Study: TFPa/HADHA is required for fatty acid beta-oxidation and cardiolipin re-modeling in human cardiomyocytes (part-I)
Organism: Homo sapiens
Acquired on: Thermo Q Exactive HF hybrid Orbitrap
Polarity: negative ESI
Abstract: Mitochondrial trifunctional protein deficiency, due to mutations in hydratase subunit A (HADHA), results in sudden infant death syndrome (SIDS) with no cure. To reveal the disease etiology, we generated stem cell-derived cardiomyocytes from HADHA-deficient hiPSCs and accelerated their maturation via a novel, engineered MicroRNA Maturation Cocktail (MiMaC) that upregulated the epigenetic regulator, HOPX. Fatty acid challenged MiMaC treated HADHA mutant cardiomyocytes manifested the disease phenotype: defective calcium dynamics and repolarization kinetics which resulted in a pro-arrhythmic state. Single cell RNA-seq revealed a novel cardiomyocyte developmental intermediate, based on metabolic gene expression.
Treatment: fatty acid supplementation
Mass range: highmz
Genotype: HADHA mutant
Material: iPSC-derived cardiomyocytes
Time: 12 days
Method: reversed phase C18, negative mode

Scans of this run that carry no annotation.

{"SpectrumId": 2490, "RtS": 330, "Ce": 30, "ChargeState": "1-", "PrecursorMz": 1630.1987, "msms": [[281.2484, 100], [304.2618, 7], [770.5706, 50]]}

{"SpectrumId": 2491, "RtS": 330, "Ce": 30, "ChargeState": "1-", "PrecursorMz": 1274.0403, "msms": [[303.2342, 100], [304.2366, 67], [332.1304, 12], [428.2057, 12], [712.8668, 17], [712.9897, 19], [736.5256, 22], [803.1644, 14]]}

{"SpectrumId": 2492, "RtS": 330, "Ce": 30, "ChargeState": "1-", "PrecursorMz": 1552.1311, "msms": [[94.4580, 9], [99.9291, 9], [104.4284, 11], [123.1942, 13], [281.2489, 59], [294.4647, 11], [304.2332, 47], [305.2494, 100], [331.2662, 47], [548.2446, 12], [712.5333, 21], [766.5422, 22], [1127.0679, 14], [1370.6587, 13]]}

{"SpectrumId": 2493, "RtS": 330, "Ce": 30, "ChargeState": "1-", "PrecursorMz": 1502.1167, "msms": [[73.6777, 8], [83.3661, 8], [85.8877, 8], [93.6550, 7], [107.7834, 8], [255.2328, 85], [281.2478, 100], [304.2621, 28], [406.1114, 9], [451.0691, 8], [558.2357, 8], [665.5269, 7], [711.1102, 10], [716.5256, 66]]}

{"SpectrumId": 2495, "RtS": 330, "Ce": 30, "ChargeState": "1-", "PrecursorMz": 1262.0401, "msms": [[222.1888, 4], [304.2491, 26], [305.2484, 100], [413.7332, 4], [436.2828, 6], [713.3787, 9], [714.8775, 5], [724.5296, 40], [952.5999, 4], [1025.7014, 5]]}

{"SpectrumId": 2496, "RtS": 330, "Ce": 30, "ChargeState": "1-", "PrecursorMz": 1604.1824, "msms": [[138.2294, 5], [213.8131, 4], [255.2329, 23], [281.2487, 100], [304.2505, 30], [349.0591, 5], [712.6115, 10], [744.5554, 21], [755.9124, 5], [770.5707, 10], [1124.0923, 6]]}

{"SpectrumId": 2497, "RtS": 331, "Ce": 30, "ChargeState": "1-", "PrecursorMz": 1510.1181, "msms": [[101.5517, 10], [194.6102, 10], [281.2478, 14], [286.8234, 11], [304.2389, 50], [305.2476, 100], [531.8865, 10], [608.9877, 11], [711.0574, 12], [711.1923, 11], [724.5241, 61], [998.3434, 11], [1060.3766, 11], [1375.7736, 10]]}

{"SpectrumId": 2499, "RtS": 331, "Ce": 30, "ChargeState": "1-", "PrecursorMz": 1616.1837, "msms": [[180.2665, 15], [277.6092, 16], [281.2487, 100], [304.2453, 85], [414.1335, 20], [444.3193, 16], [712.8829, 23], [732.8276, 18], [770.5725, 31], [809.8779, 15], [1221.7612, 15], [1600.1251, 18]]}

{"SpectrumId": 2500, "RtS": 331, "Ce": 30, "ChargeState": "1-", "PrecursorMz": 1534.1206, "msms": [[141.3303, 18], [202.2523, 20], [251.6223, 18], [304.2393, 80], [329.2498, 79], [711.1594, 35], [748.5262, 100], [918.5276, 20]]}

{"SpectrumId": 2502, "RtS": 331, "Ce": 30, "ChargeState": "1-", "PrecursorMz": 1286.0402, "msms": [[97.9992, 17], [146.8764, 16], [304.2349, 52], [304.2682, 19], [329.2491, 81], [340.0426, 18], [436.2838, 21], [651.6780, 18], [711.1832, 29], [748.5320, 100], [783.0649, 17], [949.8594, 16], [998.2443, 19]]}

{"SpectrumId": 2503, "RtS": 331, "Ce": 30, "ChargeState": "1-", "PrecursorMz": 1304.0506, "msms": [[103.8687, 15], [281.2486, 32], [304.2491, 100], [305.2491, 83], [573.6965, 16], [712.2545, 36], [766.5364, 33], [1263.2764, 18]]}

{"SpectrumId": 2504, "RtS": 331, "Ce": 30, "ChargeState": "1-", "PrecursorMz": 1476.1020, "msms": [[255.2332, 93], [281.2488, 100], [304.2224, 8], [304.2581, 21], [361.3311, 8], [362.6589, 8], [375.9203, 6], [577.3449, 6], [711.0938, 11], [716.5250, 51]]}

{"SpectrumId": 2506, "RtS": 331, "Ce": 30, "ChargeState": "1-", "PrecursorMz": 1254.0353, "msms": [[255.2329, 76], [281.2484, 100], [304.2610, 8], [716.5226, 48]]}

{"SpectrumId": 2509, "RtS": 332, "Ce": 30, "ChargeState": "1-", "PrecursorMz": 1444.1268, "msms": [[89.0920, 6], [191.8123, 6], [255.2324, 65], [281.2488, 100], [292.9150, 7], [304.2289, 15], [335.0229, 6], [711.0439, 8], [716.5266, 54], [723.9482, 9], [934.3722, 7]]}

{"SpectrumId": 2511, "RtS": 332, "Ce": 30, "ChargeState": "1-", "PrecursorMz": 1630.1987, "msms": [[113.4684, 16], [211.4969, 18], [279.2338, 33], [281.2491, 77], [304.2387, 100], [325.7270, 19], [348.2611, 24], [360.8967, 20], [632.4641, 20], [713.2962, 25], [770.5667, 81]]}

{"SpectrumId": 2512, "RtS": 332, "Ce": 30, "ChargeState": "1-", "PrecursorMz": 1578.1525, "msms": [[72.4432, 22], [154.2394, 23], [209.8927, 25], [255.2314, 31], [280.5236, 23], [281.2471, 100], [304.2300, 72], [314.0629, 23], [711.1654, 33], [744.5562, 35], [1157.8596, 24], [1572.1726, 29]]}

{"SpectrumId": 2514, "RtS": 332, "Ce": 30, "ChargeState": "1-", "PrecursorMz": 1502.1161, "msms": [[255.2329, 65], [281.2487, 100], [304.2337, 9], [452.2768, 4], [716.5224, 62]]}

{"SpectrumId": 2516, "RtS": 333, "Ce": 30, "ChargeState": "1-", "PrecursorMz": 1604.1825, "msms": [[74.3416, 20], [103.6089, 18], [255.2327, 39], [279.2320, 26], [281.2485, 100], [304.2605, 86], [371.7748, 21], [712.4390, 24], [770.5759, 36], [1438.3179, 22]]}

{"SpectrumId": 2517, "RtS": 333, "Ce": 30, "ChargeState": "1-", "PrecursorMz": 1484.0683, "msms": [[124.8957, 10], [137.8590, 11], [142.8888, 10], [186.2229, 12], [255.2320, 61], [281.2483, 100], [283.2638, 38], [303.2338, 61], [304.2518, 52], [305.2458, 17], [711.1390, 15], [716.5160, 19], [724.5298, 19], [766.5383, 18]]}

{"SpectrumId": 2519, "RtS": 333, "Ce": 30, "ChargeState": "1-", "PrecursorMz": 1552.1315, "msms": [[70.3660, 8], [81.5993, 8], [94.4462, 7], [103.3961, 8], [163.1342, 8], [258.0504, 8], [283.2650, 82], [303.2325, 100], [304.2320, 36], [317.5442, 8], [712.7804, 18], [766.5455, 60]]}

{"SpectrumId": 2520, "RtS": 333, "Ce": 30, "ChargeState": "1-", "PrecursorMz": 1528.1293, "msms": [[85.5891, 9], [115.4895, 10], [202.4801, 10], [244.2098, 10], [255.2339, 20], [281.2481, 100], [283.2656, 11], [303.2321, 21], [304.2405, 50], [433.5082, 12], [496.0332, 11], [711.1430, 11], [716.5129, 22], [761.6552, 10]]}

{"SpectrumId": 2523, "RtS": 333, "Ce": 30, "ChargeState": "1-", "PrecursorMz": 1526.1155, "msms": [[84.3916, 11], [87.4897, 10], [105.9221, 12], [141.2128, 10], [181.2341, 11], [255.2358, 12], [283.2645, 54], [303.2332, 100], [304.2625, 49], [435.5312, 12], [635.7402, 13], [711.1397, 16], [766.5392, 49], [1324.8621, 13]]}

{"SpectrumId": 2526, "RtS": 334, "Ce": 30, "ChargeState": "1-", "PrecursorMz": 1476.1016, "msms": [[97.9331, 9], [200.8695, 12], [204.9210, 10], [255.2321, 36], [261.0673, 11], [281.2486, 100], [304.2212, 12], [304.2573, 49], [516.7759, 10], [546.2873, 10], [712.4765, 14], [716.5238, 21], [765.5128, 10], [1307.6370, 10]]}

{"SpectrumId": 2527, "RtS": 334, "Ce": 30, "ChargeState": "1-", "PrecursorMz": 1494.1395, "msms": [[213.1017, 12], [267.7122, 13], [283.2653, 55], [303.2332, 100], [304.2570, 52], [356.7256, 14], [657.7965, 14], [711.1686, 18], [766.5399, 25], [767.5478, 25]]}

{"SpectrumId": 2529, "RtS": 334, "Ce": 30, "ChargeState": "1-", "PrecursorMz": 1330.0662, "msms": [[158.1666, 12], [283.2646, 57], [303.2332, 100], [304.2343, 53], [304.2724, 20], [330.2915, 13], [397.1278, 15], [712.5503, 16], [766.5361, 72], [1327.4508, 12]]}

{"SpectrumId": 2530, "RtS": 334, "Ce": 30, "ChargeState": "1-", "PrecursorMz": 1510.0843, "msms": [[70.5181, 5], [215.3756, 5], [239.2461, 4], [281.2489, 100], [283.2632, 30], [303.2340, 40], [304.2629, 10], [305.2474, 9], [468.1949, 4], [669.3051, 4], [711.0454, 5], [711.1634, 6], [742.5427, 23], [766.5468, 31]]}

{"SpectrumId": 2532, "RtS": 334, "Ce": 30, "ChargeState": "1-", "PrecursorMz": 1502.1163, "msms": [[75.1519, 6], [78.9576, 6], [97.1731, 6], [109.6417, 6], [144.4565, 6], [157.4730, 6], [164.3846, 6], [229.6434, 6], [255.2326, 36], [281.2489, 100], [304.2379, 37], [304.2735, 7], [713.1806, 13], [716.5228, 30]]}

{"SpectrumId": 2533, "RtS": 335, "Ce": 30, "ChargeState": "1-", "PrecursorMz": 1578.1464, "msms": [[195.1158, 16], [283.2641, 60], [303.2330, 100], [304.2460, 66], [410.8355, 12], [425.9030, 12], [711.1393, 20], [766.5367, 84]]}

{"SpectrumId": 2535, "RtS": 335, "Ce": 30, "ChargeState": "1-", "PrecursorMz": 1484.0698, "msms": [[78.9577, 5], [140.0118, 7], [255.2327, 40], [281.2479, 89], [283.2637, 67], [303.2327, 100], [304.2423, 29], [701.4547, 6], [716.5246, 46], [716.6440, 6], [766.5430, 62], [791.4932, 6]]}

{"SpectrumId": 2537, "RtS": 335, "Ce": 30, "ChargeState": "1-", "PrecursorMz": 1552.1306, "msms": [[78.9575, 3], [140.0109, 3], [259.2437, 6], [283.2642, 65], [303.2334, 100], [304.2335, 14], [304.2762, 4], [480.3104, 5], [713.0878, 6], [766.5403, 57], [1358.8438, 3], [1429.5073, 3]]}

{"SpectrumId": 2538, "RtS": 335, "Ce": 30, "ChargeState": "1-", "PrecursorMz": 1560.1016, "msms": [[100.6391, 19], [105.4758, 19], [120.0518, 18], [143.9121, 18], [283.2658, 90], [303.2332, 100], [304.2652, 46], [711.1978, 25], [766.5385, 24]]}

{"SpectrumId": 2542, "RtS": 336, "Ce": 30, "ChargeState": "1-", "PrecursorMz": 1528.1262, "msms": [[75.5300, 9], [91.3844, 9], [142.5495, 10], [198.6433, 8], [281.2478, 100], [303.2318, 16], [304.2461, 39], [529.3093, 9], [711.1840, 10]]}

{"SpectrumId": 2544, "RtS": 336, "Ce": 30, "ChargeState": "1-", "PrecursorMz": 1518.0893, "msms": [[88.5476, 18], [122.6424, 18], [283.2642, 23], [303.2315, 31], [304.2563, 100], [305.2470, 66], [350.3929, 19], [610.8212, 20], [933.9324, 19]]}

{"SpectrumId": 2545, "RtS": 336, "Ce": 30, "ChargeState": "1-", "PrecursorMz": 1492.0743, "msms": [[89.9178, 17], [283.2652, 39], [303.2329, 79], [304.2436, 100], [305.2488, 76], [402.7590, 18], [442.5422, 19], [474.5701, 23], [644.5455, 22], [750.4941, 22], [766.5295, 36]]}

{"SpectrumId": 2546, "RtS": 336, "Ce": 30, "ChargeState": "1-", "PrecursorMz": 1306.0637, "msms": [[154.0074, 8], [185.1245, 9], [281.2481, 100], [304.2291, 19], [304.2662, 18], [711.0366, 12], [742.5381, 12], [855.0066, 9], [1110.6907, 10]]}

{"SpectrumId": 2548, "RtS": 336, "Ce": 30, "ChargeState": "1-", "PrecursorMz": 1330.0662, "msms": [[107.9436, 6], [168.8668, 8], [283.2643, 52], [303.2327, 100], [304.2488, 30], [480.3046, 7], [647.8868, 7], [711.2792, 7], [766.5381, 90], [1109.3899, 7], [1282.1044, 7]]}

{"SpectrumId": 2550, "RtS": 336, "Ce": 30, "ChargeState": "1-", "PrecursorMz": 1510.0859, "msms": [[78.9578, 4], [140.0109, 5], [196.0377, 4], [259.2438, 4], [281.2485, 100], [283.2642, 31], [303.2328, 57], [304.2477, 4], [480.3103, 5], [742.5397, 31], [766.5406, 30]]}

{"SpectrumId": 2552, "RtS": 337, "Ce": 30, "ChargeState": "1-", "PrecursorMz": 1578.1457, "msms": [[126.1895, 12], [126.8709, 14], [144.3457, 12], [153.5397, 13], [155.1956, 12], [186.3729, 13], [222.9895, 12], [283.2654, 47], [303.2344, 100], [304.2623, 47], [370.5725, 15], [766.5382, 70], [807.3998, 15], [1508.2546, 13]]}

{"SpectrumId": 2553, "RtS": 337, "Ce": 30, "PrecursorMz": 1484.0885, "msms": [[140.0105, 10], [259.2471, 9], [281.2494, 11], [283.2635, 72], [303.2339, 100], [304.2520, 40], [398.3328, 8], [414.2315, 10], [467.2100, 9], [598.6566, 9], [711.1638, 16], [766.5433, 70]]}

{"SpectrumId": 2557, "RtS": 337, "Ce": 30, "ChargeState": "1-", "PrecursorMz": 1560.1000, "msms": [[146.4199, 10], [283.2635, 68], [284.2672, 12], [303.2334, 100], [304.2441, 74], [309.2821, 16], [329.2496, 22], [561.2682, 12], [712.9666, 13], [766.5373, 19], [767.5384, 39], [792.5533, 39], [793.5505, 18], [1436.0654, 14]]}

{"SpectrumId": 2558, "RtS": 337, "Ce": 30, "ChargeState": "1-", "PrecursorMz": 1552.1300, "msms": [[103.9073, 7], [123.0295, 8], [151.7547, 8], [152.7509, 8], [167.6584, 7], [180.1470, 9], [283.2653, 53], [303.2328, 100], [304.2231, 15], [304.2628, 25], [341.5093, 9], [533.6912, 7], [766.5400, 43], [1497.2937, 9]]}

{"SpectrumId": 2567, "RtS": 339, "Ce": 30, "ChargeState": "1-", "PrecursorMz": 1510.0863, "msms": [[78.9578, 3], [140.0114, 7], [281.2486, 100], [283.2645, 34], [303.2330, 59], [304.2287, 5], [304.2685, 5], [480.3075, 5], [742.5401, 34], [766.5430, 38]]}

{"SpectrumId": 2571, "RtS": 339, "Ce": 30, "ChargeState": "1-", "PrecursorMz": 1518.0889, "msms": [[72.0313, 13], [113.6630, 15], [265.4739, 17], [281.2499, 15], [283.2623, 49], [303.2332, 100], [304.2385, 71], [331.2647, 90], [440.1716, 14], [712.5099, 22], [750.5415, 31], [766.5451, 33], [808.3969, 15], [1100.3901, 16]]}

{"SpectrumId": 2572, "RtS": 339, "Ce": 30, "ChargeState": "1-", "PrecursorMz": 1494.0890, "msms": [[78.9581, 8], [80.9155, 6], [208.1057, 6], [281.2483, 100], [304.2380, 25], [312.9486, 5], [331.2640, 91], [361.1364, 6], [368.7318, 7], [436.2832, 8], [703.3841, 6], [742.5404, 13], [750.5424, 41]]}

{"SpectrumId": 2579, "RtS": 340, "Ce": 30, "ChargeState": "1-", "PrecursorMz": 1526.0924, "msms": [[85.7722, 17], [94.2153, 17], [100.3652, 17], [105.6850, 17], [167.9097, 17], [252.9146, 18], [304.2591, 58], [327.2322, 40], [331.2646, 100], [524.1709, 17], [712.2691, 25], [750.5429, 35], [774.5402, 38], [1470.7937, 17]]}

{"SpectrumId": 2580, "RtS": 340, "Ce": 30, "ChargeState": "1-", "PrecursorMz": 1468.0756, "msms": [[73.0919, 14], [253.2166, 34], [281.2492, 28], [304.2296, 55], [304.2704, 27], [305.2491, 69], [331.2631, 100], [436.2842, 28], [716.5342, 20], [750.5414, 80], [940.3982, 18]]}

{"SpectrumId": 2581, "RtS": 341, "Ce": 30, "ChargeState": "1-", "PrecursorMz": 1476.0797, "msms": [[71.9238, 9], [82.9567, 8], [107.1386, 9], [160.1185, 10], [302.0931, 8], [304.2308, 32], [304.2668, 18], [305.2475, 97], [331.2636, 100], [436.2819, 9], [599.0034, 9], [712.4174, 14], [724.5262, 49], [750.5418, 56]]}

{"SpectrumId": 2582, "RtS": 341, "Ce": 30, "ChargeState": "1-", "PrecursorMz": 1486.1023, "msms": [[74.9671, 17], [279.2320, 100], [281.2490, 66], [283.2638, 28], [304.2575, 76], [711.1520, 25], [742.5376, 76], [1022.8826, 21]]}

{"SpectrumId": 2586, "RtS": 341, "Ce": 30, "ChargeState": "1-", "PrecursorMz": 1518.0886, "msms": [[101.5558, 18], [237.1657, 16], [283.2661, 31], [303.2324, 83], [304.2366, 95], [327.2336, 20], [331.2653, 100], [396.0832, 17], [641.4666, 22], [766.5421, 74], [1210.9788, 20], [1415.2189, 18]]}

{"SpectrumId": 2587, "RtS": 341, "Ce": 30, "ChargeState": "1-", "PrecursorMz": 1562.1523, "msms": [[133.6642, 5], [155.3493, 5], [226.8657, 5], [304.2481, 29], [331.2654, 100], [514.3411, 5], [653.5451, 5], [712.3307, 6], [750.5452, 42], [1343.5337, 5], [1517.6550, 6]]}

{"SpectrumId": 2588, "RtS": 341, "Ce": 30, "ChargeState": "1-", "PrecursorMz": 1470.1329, "msms": [[304.2502, 34], [305.2497, 9], [322.2267, 7], [326.0809, 7], [331.2630, 100], [436.2858, 9], [611.5463, 7], [639.8404, 6], [711.1614, 12], [750.5441, 60]]}

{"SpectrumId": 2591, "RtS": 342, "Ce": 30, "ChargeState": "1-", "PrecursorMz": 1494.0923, "msms": [[78.9578, 7], [140.0108, 3], [279.2327, 44], [281.2481, 9], [283.2643, 17], [304.2306, 6], [304.2707, 3], [331.2188, 3], [331.2641, 100], [418.2690, 6], [436.2828, 13], [742.5403, 20], [750.5453, 54]]}

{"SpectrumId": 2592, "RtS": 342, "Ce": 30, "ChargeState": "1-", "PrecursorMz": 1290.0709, "msms": [[72.0122, 9], [304.2410, 58], [331.2635, 100], [436.2845, 12], [505.9857, 11], [712.9017, 17], [750.5409, 45], [937.5059, 11]]}

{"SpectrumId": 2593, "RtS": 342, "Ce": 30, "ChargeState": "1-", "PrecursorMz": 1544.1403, "msms": [[79.9147, 7], [80.5846, 7], [194.4927, 7], [304.2409, 40], [331.2649, 100], [750.5427, 43], [1104.9125, 8], [1242.6198, 8]]}

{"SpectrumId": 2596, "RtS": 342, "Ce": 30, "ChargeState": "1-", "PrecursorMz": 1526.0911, "msms": [[196.0378, 12], [304.2542, 46], [327.2343, 38], [331.2640, 100], [332.2673, 16], [374.7520, 10], [712.6943, 10], [733.4821, 12], [750.5453, 21], [751.5491, 13], [774.5510, 18], [916.6238, 10], [1126.3994, 11], [1360.2583, 10]]}

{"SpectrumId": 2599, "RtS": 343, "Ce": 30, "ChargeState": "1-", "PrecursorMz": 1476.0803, "msms": [[78.9579, 5], [140.0106, 4], [141.8670, 4], [196.0372, 4], [198.1502, 4], [304.2246, 7], [304.2648, 12], [305.2490, 100], [331.2639, 89], [418.2735, 7], [436.2846, 19], [712.2145, 4], [724.5321, 44], [750.5469, 35]]}

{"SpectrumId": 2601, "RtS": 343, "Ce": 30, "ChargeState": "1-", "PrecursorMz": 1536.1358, "msms": [[208.4346, 19], [278.8659, 22], [279.2307, 25], [304.2253, 42], [304.2648, 45], [305.2487, 100], [626.8999, 20], [724.5262, 24]]}

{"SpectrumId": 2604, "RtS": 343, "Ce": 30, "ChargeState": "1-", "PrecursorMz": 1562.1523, "msms": [[175.6570, 5], [183.1958, 5], [273.8937, 4], [291.4316, 5], [304.2389, 25], [331.2649, 100], [331.3076, 8], [394.6586, 5], [436.2852, 9], [712.7841, 6], [750.5450, 79], [917.2211, 4], [951.0291, 6], [985.8049, 5]]}

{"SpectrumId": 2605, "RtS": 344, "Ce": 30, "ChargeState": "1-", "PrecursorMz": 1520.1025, "msms": [[72.7453, 16], [272.2563, 15], [279.2314, 18], [281.2475, 19], [283.2643, 18], [304.2613, 58], [331.2643, 100], [571.2137, 16], [711.1257, 16], [742.5422, 17], [750.5490, 18], [768.5610, 15], [776.5555, 18], [976.8935, 16]]}

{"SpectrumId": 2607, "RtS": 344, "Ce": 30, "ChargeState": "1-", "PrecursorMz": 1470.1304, "msms": [[207.1770, 8], [241.2249, 8], [282.8826, 9], [304.2253, 14], [304.2651, 20], [305.2477, 44], [326.2974, 8], [331.2646, 100], [452.2290, 8], [712.2402, 9], [750.5535, 60], [844.7272, 9], [973.3939, 8], [1446.4253, 11]]}

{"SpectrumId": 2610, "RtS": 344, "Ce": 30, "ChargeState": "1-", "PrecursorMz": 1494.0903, "msms": [[96.0431, 13], [103.9663, 14], [168.8980, 12], [192.1410, 13], [279.2335, 59], [281.2493, 18], [283.2668, 13], [304.2469, 76], [305.2494, 22], [331.2643, 100], [742.5369, 23], [750.5483, 70], [843.7170, 15], [1264.6305, 17]]}

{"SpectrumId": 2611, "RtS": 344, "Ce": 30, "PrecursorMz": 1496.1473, "msms": [[232.9894, 5], [248.9773, 4], [257.2164, 4], [291.7900, 5], [304.2605, 19], [331.2646, 100], [418.2768, 5], [436.2847, 7], [713.4219, 6], [750.5468, 43], [823.6296, 5], [839.4465, 4]]}

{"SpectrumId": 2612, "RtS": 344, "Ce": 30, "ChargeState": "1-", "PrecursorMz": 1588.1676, "msms": [[84.5566, 9], [98.6677, 9], [109.3052, 9], [200.9639, 10], [264.3008, 10], [300.3409, 10], [304.2317, 40], [304.2722, 17], [331.2649, 100], [711.1604, 10], [776.5564, 44], [811.4215, 12], [937.7256, 11]]}

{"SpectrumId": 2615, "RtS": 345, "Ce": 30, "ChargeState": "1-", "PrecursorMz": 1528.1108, "msms": [[78.9578, 4], [104.5173, 4], [204.7107, 4], [208.2475, 4], [267.6665, 4], [304.2280, 10], [304.2678, 8], [305.2487, 7], [331.2643, 100], [494.6757, 5], [569.7523, 4], [713.0601, 6], [750.5460, 30], [776.5622, 33]]}

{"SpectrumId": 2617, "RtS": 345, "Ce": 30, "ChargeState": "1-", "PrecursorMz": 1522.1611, "msms": [[98.0755, 5], [172.7009, 5], [196.0376, 5], [222.6681, 5], [238.0793, 6], [304.2598, 23], [331.2234, 9], [331.2640, 100], [462.3008, 11], [504.9226, 6], [711.1742, 9], [776.5580, 28], [913.2888, 6], [1514.0504, 6]]}

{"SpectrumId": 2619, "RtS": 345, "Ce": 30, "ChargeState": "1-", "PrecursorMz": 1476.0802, "msms": [[131.1387, 18], [168.1207, 17], [304.2519, 100], [305.2488, 37], [333.6767, 18], [711.1967, 22], [712.4421, 21]]}

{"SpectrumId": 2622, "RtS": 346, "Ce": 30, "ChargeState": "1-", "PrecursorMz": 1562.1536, "msms": [[70.7898, 22], [89.5216, 20], [98.3077, 20], [188.4958, 21], [304.2314, 100], [305.2461, 77], [331.2643, 78], [426.8211, 22], [750.5390, 39], [751.5425, 95], [785.0432, 23]]}

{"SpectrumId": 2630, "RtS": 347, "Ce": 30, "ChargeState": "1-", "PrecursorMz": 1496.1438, "msms": [[302.6697, 10], [304.2248, 20], [304.2645, 29], [305.2480, 100], [331.2639, 78], [468.2559, 11], [569.0919, 10], [713.3950, 15], [750.5427, 45], [772.0270, 13], [823.2534, 12], [901.7888, 11], [949.3924, 12]]}

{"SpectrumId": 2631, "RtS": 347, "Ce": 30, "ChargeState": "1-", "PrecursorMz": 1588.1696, "msms": [[140.5394, 20], [178.4077, 21], [190.7361, 23], [236.2844, 19], [304.2296, 57], [304.2664, 44], [331.2639, 100], [332.2675, 23], [711.4471, 41], [776.5644, 31]]}

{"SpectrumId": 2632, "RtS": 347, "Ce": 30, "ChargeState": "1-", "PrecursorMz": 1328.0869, "msms": [[205.7628, 15], [304.2663, 30], [310.1498, 13], [331.2636, 100], [683.0325, 15], [713.0786, 14], [776.5692, 52]]}

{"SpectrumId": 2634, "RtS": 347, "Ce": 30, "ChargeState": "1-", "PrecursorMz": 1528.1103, "msms": [[85.4182, 14], [109.8160, 13], [114.3237, 15], [154.8027, 13], [304.2524, 89], [305.2481, 23], [331.2647, 100], [370.7855, 15], [437.3704, 14], [460.6304, 15], [713.0522, 29], [758.3325, 16], [1384.8397, 18]]}

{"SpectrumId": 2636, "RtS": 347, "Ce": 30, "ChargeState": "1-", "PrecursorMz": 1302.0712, "msms": [[234.0428, 20], [304.2476, 100], [305.2492, 87], [331.2651, 35], [459.0842, 23], [711.1768, 25], [750.5330, 31], [975.8701, 24]]}

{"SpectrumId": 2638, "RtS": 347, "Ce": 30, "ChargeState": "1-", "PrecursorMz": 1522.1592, "msms": [[115.3156, 7], [270.8111, 8], [304.2317, 33], [331.2643, 100], [614.0510, 9], [776.5587, 57], [998.3445, 9]]}

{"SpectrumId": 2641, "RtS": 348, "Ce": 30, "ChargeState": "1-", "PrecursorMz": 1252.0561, "msms": [[82.9026, 8], [98.0124, 9], [255.2329, 100], [281.2478, 85], [304.2473, 58], [472.0075, 10], [498.9970, 9], [642.1816, 12], [700.5309, 41], [712.0817, 16]]}

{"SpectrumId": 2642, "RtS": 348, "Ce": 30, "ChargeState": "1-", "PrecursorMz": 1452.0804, "msms": [[196.1453, 23], [255.2327, 31], [257.7183, 29], [281.2491, 27], [304.2309, 93], [331.2635, 100], [592.0535, 24], [711.1817, 38], [996.8259, 25]]}

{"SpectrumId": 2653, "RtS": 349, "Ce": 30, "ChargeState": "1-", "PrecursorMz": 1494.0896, "msms": [[89.1214, 25], [267.7968, 25], [281.2496, 100], [283.2627, 49], [304.2261, 53], [304.2660, 51], [329.2502, 53], [357.9307, 27], [711.1118, 36], [792.5525, 57], [912.5185, 27], [1017.4131, 25]]}

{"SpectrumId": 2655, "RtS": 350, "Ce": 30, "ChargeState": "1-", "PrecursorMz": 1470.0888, "msms": [[154.1402, 12], [191.8146, 11], [234.7835, 12], [255.2324, 48], [281.2478, 100], [283.2646, 26], [304.2336, 31], [305.2490, 77], [330.1841, 11], [445.0016, 12], [600.5436, 13], [700.5266, 27], [711.1453, 15], [768.5541, 55]]}

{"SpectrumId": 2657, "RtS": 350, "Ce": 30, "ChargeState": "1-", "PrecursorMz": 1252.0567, "msms": [[255.2331, 44], [281.2487, 100], [304.2417, 8], [436.2827, 7], [700.5295, 76]]}

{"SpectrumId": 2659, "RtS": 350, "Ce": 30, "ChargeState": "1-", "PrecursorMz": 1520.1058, "msms": [[84.2910, 20], [89.9019, 19], [91.4767, 20], [96.8403, 18], [174.6395, 20], [303.2325, 40], [303.6747, 22], [304.2421, 100], [305.2475, 41], [519.2164, 21], [581.1659, 20], [634.3691, 20], [751.5536, 22], [1319.5786, 22]]}

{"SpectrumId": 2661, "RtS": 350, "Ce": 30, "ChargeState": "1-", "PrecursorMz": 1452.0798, "msms": [[78.9575, 4], [140.0110, 3], [196.0371, 4], [255.2326, 30], [259.2425, 4], [281.2484, 85], [303.2329, 100], [304.2481, 14], [436.2853, 4], [446.3048, 4], [464.3161, 14], [700.5312, 48], [750.5441, 59]]}

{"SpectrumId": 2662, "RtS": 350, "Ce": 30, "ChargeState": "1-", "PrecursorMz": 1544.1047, "msms": [[72.0413, 28], [74.4895, 29], [84.6913, 28], [194.2958, 34], [303.2316, 44], [304.2307, 100], [304.2706, 54], [329.2490, 42], [375.5751, 31], [711.3533, 37], [745.4677, 29], [750.5463, 60], [792.5469, 43], [858.2457, 28]]}

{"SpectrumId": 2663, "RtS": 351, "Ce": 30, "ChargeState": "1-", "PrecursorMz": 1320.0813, "msms": [[124.0190, 27], [132.9769, 22], [138.9447, 21], [283.2653, 35], [304.2457, 100], [305.2482, 83], [414.3811, 22], [711.1549, 33], [768.5502, 50]]}

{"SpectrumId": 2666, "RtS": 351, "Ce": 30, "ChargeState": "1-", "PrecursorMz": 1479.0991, "msms": [[188.0716, 38], [236.7339, 35], [266.7120, 32], [276.2849, 36], [281.2480, 62], [304.2546, 100], [358.0873, 42], [449.4468, 34], [711.1342, 48], [850.2552, 44], [879.6420, 41], [1040.2072, 44]]}

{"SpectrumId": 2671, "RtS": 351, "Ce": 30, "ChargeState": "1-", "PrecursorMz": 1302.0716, "msms": [[78.9576, 3], [259.2419, 7], [303.2327, 100], [304.2282, 7], [446.3036, 4], [464.3140, 18], [750.5457, 52]]}

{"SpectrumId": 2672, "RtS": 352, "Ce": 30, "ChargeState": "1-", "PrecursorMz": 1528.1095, "msms": [[107.1188, 14], [133.2411, 14], [303.2336, 100], [304.2508, 65], [329.2502, 24], [470.7633, 14], [700.9417, 17], [711.1620, 19], [750.5434, 27], [776.5605, 34], [946.6999, 17]]}

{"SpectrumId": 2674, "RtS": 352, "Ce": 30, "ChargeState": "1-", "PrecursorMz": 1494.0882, "msms": [[126.0059, 20], [283.2651, 25], [304.2365, 100], [329.2449, 27], [388.9781, 23], [1309.2528, 22], [1484.3053, 24]]}

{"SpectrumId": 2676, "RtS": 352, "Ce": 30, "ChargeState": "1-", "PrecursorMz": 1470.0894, "msms": [[229.1677, 17], [255.2340, 25], [281.2493, 79], [283.2646, 31], [304.2528, 70], [305.2488, 100], [692.7133, 15], [700.5307, 61], [707.8444, 18], [768.5533, 29]]}

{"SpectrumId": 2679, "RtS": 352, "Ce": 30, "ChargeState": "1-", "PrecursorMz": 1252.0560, "msms": [[80.1155, 7], [255.2337, 32], [281.2495, 100], [304.2570, 18], [656.8884, 9], [700.5283, 38], [711.1039, 11], [940.9348, 9]]}

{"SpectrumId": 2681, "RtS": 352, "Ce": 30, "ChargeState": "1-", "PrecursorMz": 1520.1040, "msms": [[80.6026, 6], [118.8126, 6], [147.1892, 6], [196.0386, 6], [255.2321, 8], [283.2644, 34], [289.9335, 6], [303.2333, 86], [304.2620, 12], [305.2491, 100], [333.2802, 26], [443.8947, 6], [750.5416, 75], [768.5555, 77]]}

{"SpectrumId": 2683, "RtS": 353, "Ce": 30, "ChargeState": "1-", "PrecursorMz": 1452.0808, "msms": [[78.9577, 6], [140.0107, 5], [255.2325, 26], [259.2436, 7], [281.2485, 93], [303.2329, 100], [304.2300, 4], [436.2825, 8], [446.3054, 8], [464.3133, 19], [700.5284, 53], [750.5455, 66]]}

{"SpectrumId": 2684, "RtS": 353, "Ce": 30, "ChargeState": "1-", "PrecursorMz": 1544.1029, "msms": [[92.2709, 18], [102.2699, 19], [144.6998, 19], [185.8561, 18], [262.2732, 18], [283.2659, 23], [303.2325, 25], [304.2339, 100], [339.5990, 19], [479.7039, 25], [713.4523, 29], [750.5513, 29], [792.5591, 32]]}
